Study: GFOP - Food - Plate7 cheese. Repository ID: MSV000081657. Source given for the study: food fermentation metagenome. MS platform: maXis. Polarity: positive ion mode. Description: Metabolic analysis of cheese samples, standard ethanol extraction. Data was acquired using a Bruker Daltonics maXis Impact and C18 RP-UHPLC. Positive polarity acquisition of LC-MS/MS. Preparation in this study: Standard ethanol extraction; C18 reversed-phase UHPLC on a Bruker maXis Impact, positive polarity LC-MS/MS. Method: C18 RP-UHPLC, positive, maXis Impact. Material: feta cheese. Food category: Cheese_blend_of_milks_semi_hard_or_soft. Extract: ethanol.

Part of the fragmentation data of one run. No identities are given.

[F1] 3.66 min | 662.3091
171.1107:4 173.1256:3 197.1265:2 200.0994:2 215.1366:8 217.1307:18 218.1342:4 226.1518:4 243.1317:6 244.1282:2 245.1105:100 246.1145:16 247.1161:2 268.1623:12 269.1647:2 316.1611:3 387.2335:4 392.1783:7 415.2309:6 416.2328:2 489.2299:25 490.2310:9 504.7585:3 560.2699:3 622.0189:4 659.3318:4

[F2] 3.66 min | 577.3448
70.0662:15 86.0954:21 101.0686:12 115.0848:11 129.1005:44 136.0733:32 147.0744:29 169.1330:25 181.0934:17 197.1250:15 198.1207:21 216.0953:11 223.1508:11 226.1174:54 226.1507:65 227.1002:15 244.1267:100 245.1268:15 292.1244:14 311.1682:17 325.2193:13 354.2084:44 356.1895:33 384.2185:29 384.7210:14 407.2370:16 422.2744:11 425.2460:61 426.2478:14 432.2650:16 438.3012:21 455.2543:15 496.3222:13 524.3140:73 525.3177:22 535.3540:12

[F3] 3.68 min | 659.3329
70.0652:3 169.0950:2 171.1108:4 217.1308:20 218.1342:3 245.1108:100 246.1139:12 268.1624:11 316.1617:3 387.2351:5 392.1773:7 415.2291:5 489.2286:25 490.2317:7 560.2654:4 659.3319:5

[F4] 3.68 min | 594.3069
86.0958:6 136.0738:100 137.0773:10 148.0584:6 171.1104:7 193.0943:5 221.0892:5 249.1567:14 261.1413:25 262.1445:3 277.1514:7 289.1510:2 306.1782:3 334.1724:39 335.1752:8 419.2608:7 424.2027:3 447.2557:5 594.3069:7

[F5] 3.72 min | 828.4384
171.1111:10 185.0903:8 199.1054:10 213.1581:9 227.1002:69 228.1037:8 244.1265:14 246.1422:8 258.1418:11 298.1728:13 314.1317:36 326.1679:89 327.1712:16 345.2098:10 385.2046:9 411.2574:8 413.2000:26 439.2502:28 440.2537:7 466.2261:7 470.2224:7 484.2361:28 526.2824:11 554.2786:9 555.3072:22 565.2935:16 571.3036:100 572.3061:31 583.3032:85 584.3051:26 658.3342:22 668.3911:14 678.3755:10 696.3864:52 697.3890:21 828.4386:100

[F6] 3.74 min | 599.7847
70.0652:7 127.0848:5 136.0742:15 142.0842:13 157.0960:8 165.0528:6 169.0944:4 182.0793:19 185.0900:6 187.1057:100 188.1088:11 189.0846:2 193.0943:6 215.1003:9 217.0796:4 239.1002:13 249.1583:3 269.1209:3 296.1222:2 303.1519:7 317.1506:6 356.1526:9 359.6948:14 360.1949:6 373.1812:4 373.6912:5 374.1924:3 388.2058:2 402.2019:4 453.2054:7 470.2323:10 492.7387:73 493.2405:42 493.7409:12 494.2400:3 588.2715:3

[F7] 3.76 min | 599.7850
70.0653:8 86.0963:3 127.0853:5 136.0741:15 142.0845:14 157.0949:7 165.0528:7 169.0958:5 170.0801:3 182.0791:18 185.0902:6 187.1055:100 188.1092:11 189.0845:3 193.0948:6 215.1004:9 217.0788:4 239.0996:14 244.1276:3 249.1573:3 269.1240:4 303.1524:9 317.1501:6 356.1537:10 359.6939:15 360.1964:6 373.1784:5 373.6919:6 374.1895:3 402.2023:4 453.2056:8 470.2327:10 492.7388:67 493.2403:38 493.7406:12 588.2741:3

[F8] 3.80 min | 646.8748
70.0650:4 86.0958:2 101.0698:3 129.1003:6 130.0482:3 147.0743:21 173.1263:16 200.1010:3 201.0851:4 201.1206:10 216.0953:4 226.1177:4 226.1525:17 227.0997:6 244.1261:100 245.1288:12 288.1526:2 305.1792:2 325.2195:4 354.2107:2 398.1996:3 416.2090:2 438.3033:5 475.7828:3 535.3546:2 634.4212:9 635.4233:3

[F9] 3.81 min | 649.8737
70.0652:4 101.0698:3 129.1006:5 130.0482:3 147.0744:20 169.1318:2 173.1262:16 200.1008:3 201.0854:4 201.1209:10 216.0950:4 226.1166:4 226.1523:17 227.1000:6 227.1551:2 244.1261:100 245.1289:12 288.1522:2 325.2194:5 354.2097:2 369.2460:2 398.1997:3 416.2101:3 438.3038:6 475.7813:2 535.3528:2 634.4220:10 635.4251:3

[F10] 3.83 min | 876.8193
129.1001:6 173.1264:13 200.1004:6 201.0848:7 201.1209:11 216.0958:4 218.1110:8 226.1160:11 226.1521:9 288.1526:3 325.2191:3 354.2100:13 398.1998:3 425.2478:5 428.2455:5 438.3019:4 475.7837:4 524.3138:6 634.4233:7 737.4342:12 737.9365:9 738.4357:4 740.4232:5 786.9683:10 787.4699:9 787.9703:5 789.9147:8 790.4195:7 790.9202:4 804.4523:3 846.8017:3 847.1362:5 847.4715:5 853.5056:8 854.5073:4 876.8190:100

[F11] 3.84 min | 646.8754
70.0648:3 86.0960:2 129.0999:4 130.0479:3 147.0749:23 173.1263:12 201.1208:8 216.0961:4 226.1191:2 226.1525:14 227.0995:7 244.1263:100 245.1287:13 325.2189:4 398.1973:3 438.3040:4 634.4230:9 635.4251:3

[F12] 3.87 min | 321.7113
70.0640:5 83.0597:16 84.0430:20 86.0947:53 101.0686:5 112.0844:15 113.0676:7 115.0843:9 129.0627:7 131.1162:4 141.0620:4 152.1032:12 156.1078:6 157.1031:4 158.0881:9 175.1152:44 176.1176:4 183.1442:4 185.0994:14 196.1399:44 197.1246:29 199.1763:8 211.1389:4 224.1345:8 225.1649:6 228.1658:9 229.1495:14 253.1604:32 254.1613:6 256.1664:16 270.1851:7 271.1701:45 272.1725:7 288.1964:100 289.1975:11 312.7056:5

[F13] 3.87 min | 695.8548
70.0638:7 86.0944:17 102.0516:3 104.0504:4 131.0779:4 159.0726:6 169.0928:10 175.0864:8 187.1401:6 188.0994:5 198.0822:5 199.1017:8 201.0817:4 203.0804:24 204.0851:5 209.0882:4 212.0984:5 215.1359:3 216.0930:7 217.1134:100 218.1159:11 243.1281:3 282.1774:5 288.1143:6 311.1655:6 316.1606:9 329.1721:3 359.1459:5 396.2169:4 584.2921:5 626.8310:3 640.8339:6 641.3353:4 692.0162:4 692.3548:4 692.6904:3

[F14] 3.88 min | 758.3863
120.0766:3 169.0916:8 171.1436:6 199.1378:12 217.1267:16 218.1297:2 245.1061:100 246.1091:13 270.1726:9 288.1618:4 296.1514:5 316.1557:9 367.2229:8 372.2175:3 392.1698:11 393.1733:2 415.2218:2 486.2928:7 487.2959:2 489.2197:48 490.2226:13 491.2249:2 514.2870:11 515.2896:3 560.2546:18 561.2572:6 758.3855:22

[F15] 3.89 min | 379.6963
70.0639:31 72.0795:18 120.0769:44 121.0805:4 130.0457:4 141.0974:38 142.0998:3 143.1134:5 148.0559:8 153.0972:6 169.0918:38 169.1276:7 170.0944:3 171.1087:7 171.1438:82 172.1469:9 174.1221:9 181.0915:4 197.1221:6 199.1379:75 200.1404:9 217.1267:56 218.1297:8 227.0960:9 245.1064:100 246.1100:13 252.1626:15 268.1579:6 270.1725:20 271.1751:3 273.1873:6 288.1614:5 296.1510:9 316.1565:7 344.1880:3 367.2223:7

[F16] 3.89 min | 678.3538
84.0424:2 86.0942:13 101.0677:4 102.0518:4 129.0977:5 132.0979:6 185.1593:8 197.1217:6 213.1530:4 215.1322:38 216.1340:5 226.1481:15 227.1512:3 240.0905:3 242.1425:10 243.1264:100 244.1291:12 260.1523:7 313.1781:4 315.1562:3 328.2133:2 354.1551:2 356.2072:37 357.2100:8 384.2131:4 427.2793:4 455.2730:8 456.2760:2 485.2575:3 513.2507:9 514.2558:2 557.2946:3 614.2971:3 642.2901:14 643.2932:5 659.3156:5

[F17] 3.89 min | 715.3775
86.0942:17 183.1067:19 200.1330:36 211.1017:14 216.0915:13 226.0755:13 228.1272:100 229.1292:11 244.0852:72 245.1786:13 339.1561:14 340.1401:15 357.1660:76 358.1252:43 358.1680:15 359.2181:11 369.0933:13 409.1596:20 425.2261:12 426.1847:19 443.2118:15 454.1806:39 455.1785:12 471.2061:93 472.2032:28 488.2595:11 522.2418:14 539.2675:25 556.2925:35 557.2922:11 567.2605:30 568.2589:10 584.2864:82 585.2845:33 698.3525:22 715.3778:65

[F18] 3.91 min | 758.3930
120.0778:3 141.0985:2 169.0932:8 171.1454:6 199.1396:12 217.1286:15 218.1318:2 245.1083:100 246.1116:13 270.1753:9 288.1641:4 296.1541:5 316.1587:9 367.2266:8 372.2207:3 392.1735:10 393.1765:2 415.2259:2 486.2976:6 489.2243:42 490.2274:11 514.2920:9 515.2952:3 560.2600:16 561.2623:5 758.3928:17

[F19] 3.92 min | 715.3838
86.0952:21 136.0725:9 183.1093:17 200.1346:35 211.1024:11 216.0920:12 226.0778:14 228.1289:100 229.1333:11 244.0871:72 245.1807:15 339.1595:15 340.1440:16 357.1698:76 358.1293:38 358.1732:14 359.2199:9 369.0950:9 409.1630:17 425.2297:11 426.1909:19 443.2142:14 454.1843:38 455.1851:10 471.2104:82 472.2098:23 488.2585:10 522.2474:13 539.2730:21 556.2980:30 557.2947:11 567.2671:22 584.2917:72 585.2917:25 698.3590:16 715.3848:50

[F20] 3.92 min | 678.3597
86.0946:22 101.0703:6 102.0516:4 129.0989:17 132.0984:4 159.0733:4 173.1246:5 185.1617:6 197.1239:6 198.1229:4 201.0809:4 201.1202:4 213.1546:5 215.1342:38 216.1364:6 226.1100:5 226.1484:18 240.0900:4 242.1442:16 243.1285:100 244.1308:15 258.1006:4 260.1532:7 313.1789:6 315.1597:4 356.2108:34 357.2140:7 378.1953:4 384.2150:5 427.2806:3 455.2788:8 513.2546:8 514.2615:3 642.2924:14 643.2953:5 659.3234:6

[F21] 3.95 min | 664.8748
200.1369:14 228.1317:12 253.1627:4 305.1574:5 341.2154:3 418.2408:3 497.3140:3 498.3052:2 515.3248:20 516.3267:5 645.3651:3 662.3916:100

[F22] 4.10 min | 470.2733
70.0660:22 112.0871:6 120.0822:4 127.0859:22 132.0800:5 155.0812:36 169.1325:6 183.1481:7 188.0712:4 197.1041:5 217.1313:6 226.1532:8 229.1541:100 230.1565:12 239.1497:4 240.1578:8 254.1496:10 257.1266:4 283.1692:5 313.6917:8 336.2022:5 342.2027:20 342.7048:8 356.1993:5 382.2566:8 390.7268:5 393.2265:8 410.2495:25 411.2556:6 413.2305:5 422.2472:4 427.2808:6 430.2560:4 439.2791:12 467.2712:14 468.2766:5

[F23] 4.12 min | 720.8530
86.0967:15 127.0872:4 130.0499:5 136.0747:48 137.0782:4 142.0855:8 148.0598:29 185.0918:4 187.1071:100 188.1104:11 193.0976:4 215.1014:14 221.0920:5 249.1598:8 261.1439:43 262.1471:6 277.1559:5 334.1763:6 359.6980:4 402.2047:11 402.7071:5 453.2080:5 469.7398:21 470.2408:17 470.7445:4 483.7365:15 484.2404:9 526.2812:6 526.7836:4 540.2812:9 540.7792:5 605.3012:4 613.8049:52 614.3059:36 614.8087:12 615.3104:4

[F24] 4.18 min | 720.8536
86.0981:3 129.1032:7 132.1008:8 136.0755:53 137.0780:6 181.0623:4 187.1066:4 193.0967:15 199.0701:9 217.0812:25 221.0923:11 227.0654:21 245.0757:100 246.0791:15 279.1349:4 295.1652:18 298.1403:9 317.1544:4 326.1305:3 344.1428:14 352.1872:3 359.6970:4 402.2084:6 402.7092:4 453.2119:5 469.7421:13 470.2393:14 483.7393:6 484.2310:3 549.2819:45 549.7872:31 550.2900:13 550.7905:4 598.8136:4 599.3206:5 720.8587:5

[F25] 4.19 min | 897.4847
136.0745:7 186.1235:51 197.1287:7 198.1232:11 214.1174:16 226.1177:63 226.1547:11 227.1201:10 242.1501:13 243.1337:13 260.1559:15 339.2018:34 468.2458:36 486.2542:7 552.3164:10 581.3292:17 582.3221:7 642.3134:7 680.3984:28 681.3632:7 681.4001:12 725.3890:13 725.8843:8 770.3704:10 782.4152:11 782.9197:11 783.4080:8 790.9291:100 791.4293:87 791.9307:32 792.4273:14 794.4436:9 831.9453:7 893.5019:10 894.4928:8 897.4854:32

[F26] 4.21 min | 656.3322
70.0666:4 86.0965:5 127.0858:4 132.1020:15 136.0752:57 137.0784:6 142.0855:10 157.0972:4 169.0966:4 185.0920:4 187.1075:100 188.1108:11 193.0973:14 215.1024:10 221.0912:7 295.1656:13 303.1539:4 317.1519:4 356.1596:3 359.6971:9 360.1975:5 373.6972:4 388.2089:3 402.2059:10 402.7073:4 453.2080:6 469.7407:18 470.2392:17 470.7422:3 483.7373:9 484.2402:4 549.2852:67 549.7859:45 550.2867:16 550.7894:4 633.2988:4

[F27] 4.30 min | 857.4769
169.0969:4 171.1490:3 199.1079:3 199.1439:7 217.1333:11 227.1025:14 229.1179:3 245.1280:11 247.1292:3 270.1812:8 288.1704:3 296.1611:4 316.1656:8 326.1710:3 344.1818:100 345.1851:18 346.1862:2 367.2346:8 372.2288:3 415.2341:2 471.2240:5 486.3082:7 487.3112:3 491.2511:9 492.2532:2 514.3032:14 515.3057:4 588.3032:64 589.3063:23 590.3095:4 659.3401:20 660.3434:7 740.3966:3 857.4772:37

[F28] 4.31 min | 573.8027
70.0657:5 84.0811:4 86.0966:3 104.0526:6 129.1019:15 136.0755:3 146.0595:11 157.0604:4 159.0919:22 160.0948:3 174.0871:8 183.1494:22 184.1523:3 186.1239:12 188.0705:100 189.0735:13 202.0826:11 205.0969:33 206.1006:5 211.1446:13 259.1032:3 273.1563:5 276.1305:3 318.1816:10 369.1867:3 370.1733:4 387.1997:7 415.2325:13 416.2369:3 473.2769:5 482.2728:6 483.2689:3 484.2544:3 500.2828:11 501.2849:3 531.2979:3

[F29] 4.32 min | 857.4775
169.0980:5 171.1500:3 199.1087:3 199.1439:7 217.1332:11 227.1025:14 229.1187:3 245.1281:12 247.1286:3 270.1813:9 288.1717:3 296.1603:5 316.1653:8 326.1714:4 344.1824:100 345.1855:17 346.1879:3 367.2340:7 372.2293:3 415.2341:2 471.2254:5 486.3095:7 491.2510:9 514.3036:13 515.3057:4 588.3036:58 589.3058:21 590.3107:4 659.3410:19 660.3433:7 740.4000:3 857.4774:31

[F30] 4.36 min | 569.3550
70.0651:3 86.0953:6 129.1006:2 136.0737:8 141.1002:4 155.1151:5 169.1314:4 183.1101:7 183.1465:5 197.1253:3 200.1360:100 201.1392:11 211.1413:3 228.1307:56 229.1507:85 230.1539:11 245.1252:2 279.1648:2 282.1764:3 323.2045:2 339.1970:3 341.2134:14 342.2313:10 376.2181:4 405.2446:3 473.2693:13 474.2709:3

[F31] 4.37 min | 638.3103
70.0649:3 102.0518:2 120.0786:8 136.0744:13 166.0844:5 185.1621:9 199.1043:9 201.1200:3 213.1564:10 214.1580:2 217.1308:12 227.0985:28 228.1042:3 229.1141:3 233.1248:2 245.1229:14 246.1292:3 261.1184:3 263.1347:55 264.1377:8 265.1501:4 326.1647:12 327.1701:3 333.0580:100 374.1650:19 375.1648:4 394.1959:2 426.1952:14 427.2003:4 445.2384:5 473.2324:8 474.2370:4 491.2429:13 492.2393:3 638.3116:17

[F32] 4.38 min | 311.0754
92.0480:18 108.0423:37 109.0457:3 110.0582:3 125.0561:3 127.0479:4 141.0503:4 154.0580:12 155.0654:7 156.0083:37 156.0738:100 157.0107:3 157.0759:6 173.0546:7 218.0186:7 230.0763:4 245.0993:11 311.0753:16

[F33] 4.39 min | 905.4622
120.0783:5 169.0936:3 217.1295:6 219.1451:9 245.1095:100 246.1126:12 247.1388:22 248.1429:3 268.1597:2 316.1602:7 318.1752:4 344.1906:2 346.2069:25 347.2086:5 387.2289:2 389.2492:3 392.1768:9 393.1814:2 415.2259:5 417.2428:20 418.2448:4 489.2263:68 490.2291:20 491.2361:4 514.2928:7 515.2975:3 519.2883:3 560.2620:24 561.2647:7 562.2877:2 633.3646:3 659.3287:4 661.3598:17 662.3636:7 905.4606:40

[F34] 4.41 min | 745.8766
86.0962:7 101.0696:8 129.0999:9 132.0995:7 136.0736:100 137.0764:10 181.0939:16 211.1405:5 226.1155:17 242.1460:8 247.1041:7 249.1554:5 264.1302:12 275.0989:7 292.1255:32 293.1276:6 295.1606:30 296.1648:7 389.1769:16 390.1783:4 405.2069:19 406.2055:6 415.2276:9 420.2176:7 423.2182:6 464.2324:5 478.2287:6 502.2589:8 567.2843:18 568.2859:8 598.7998:10 599.2999:7 630.3173:7 664.3358:4 680.3288:5 745.8770:11

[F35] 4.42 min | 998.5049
136.0735:7 240.0946:5 242.1457:5 243.1301:11 249.1559:8 258.1041:4 260.1564:15 277.1509:13 334.1716:34 335.1736:7 371.1873:12 372.1755:5 389.1975:10 406.1926:4 447.2540:7 463.2128:10 469.2374:20 470.2411:5 497.2325:20 498.2356:6 502.2802:10 576.2947:5 582.3203:11 583.3253:4 591.2692:5 610.3147:16 611.3191:6 626.2731:6 711.3612:6 722.3596:9 739.3552:18 740.3593:8 867.4115:14 868.4145:7 981.4849:4 998.5052:100

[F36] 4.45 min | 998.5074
136.0735:12 221.0894:6 240.0950:6 242.1470:7 243.1312:14 249.1554:12 258.1048:6 260.1571:19 277.1506:19 334.1721:48 335.1748:9 371.1880:14 372.1780:6 389.1976:11 406.1939:6 447.2566:8 463.2144:11 469.2393:26 470.2432:7 497.2336:23 498.2372:6 502.2818:11 576.2961:7 582.3221:13 591.2731:6 610.3176:15 611.3207:7 626.2740:6 711.3618:6 722.3608:8 739.3558:20 740.3632:9 867.4119:14 868.4168:8 981.4862:5 998.5059:100

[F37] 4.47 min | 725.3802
70.0654:2 72.0806:2 120.0795:2 136.0735:10 173.1265:18 201.1211:68 202.1229:6 233.1253:4 235.1386:4 255.1675:4 261.1205:6 263.1360:100 264.1389:14 300.1885:62 301.1918:9 426.1981:24 427.2010:6 435.2569:4 463.2496:9 464.2513:3

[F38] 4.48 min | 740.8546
70.0656:7 120.0788:10 129.1006:5 136.0744:8 143.1138:4 166.0836:8 167.0806:5 181.0930:6 185.0895:11 197.1251:5 209.0904:4 217.1293:19 218.1384:4 226.1517:19 227.0989:4 233.0924:19 245.1266:14 246.1259:4 261.0863:11 263.1366:100 264.1386:17 326.1666:8 358.1367:4 389.2155:7 392.1748:5 428.2282:4 483.7407:6 489.2269:4 519.2568:4 585.3316:4 588.2997:7 610.8173:11 611.3185:6 633.3335:7 714.3759:13 715.3786:6

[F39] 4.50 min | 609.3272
70.0647:8 120.0794:5 129.1012:10 133.0572:7 136.0753:25 137.0776:3 159.0930:4 183.1469:13 185.1649:14 211.1407:3 212.1354:4 213.0852:12 213.1601:16 217.1304:9 226.1171:4 230.1115:100 231.1140:14 233.1273:5 245.1274:7 256.1292:4 258.1454:3 261.1219:7 328.1656:5 334.1595:4 346.1707:7 347.1775:3 376.2177:5 403.1920:11 404.7224:4 405.2212:4 405.7246:4 459.2581:3 500.2452:6 516.2767:3 567.2577:3 585.3325:10

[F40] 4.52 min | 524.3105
86.0964:10 91.0542:3 101.0703:2 102.0552:3 119.0477:4 129.0650:4 136.0742:100 137.0777:9 147.0449:2 147.0761:3 175.1172:2 197.1276:3 199.1790:2 214.1533:4 215.1395:4 240.0951:6 242.1474:3 243.1302:3 249.1578:30 250.1613:7 253.1647:5 258.1064:14 271.1748:8 277.1539:8 288.2010:9 353.1811:3 371.1899:9 384.2608:2 401.2840:10 402.2883:3 514.3697:8 515.3748:3
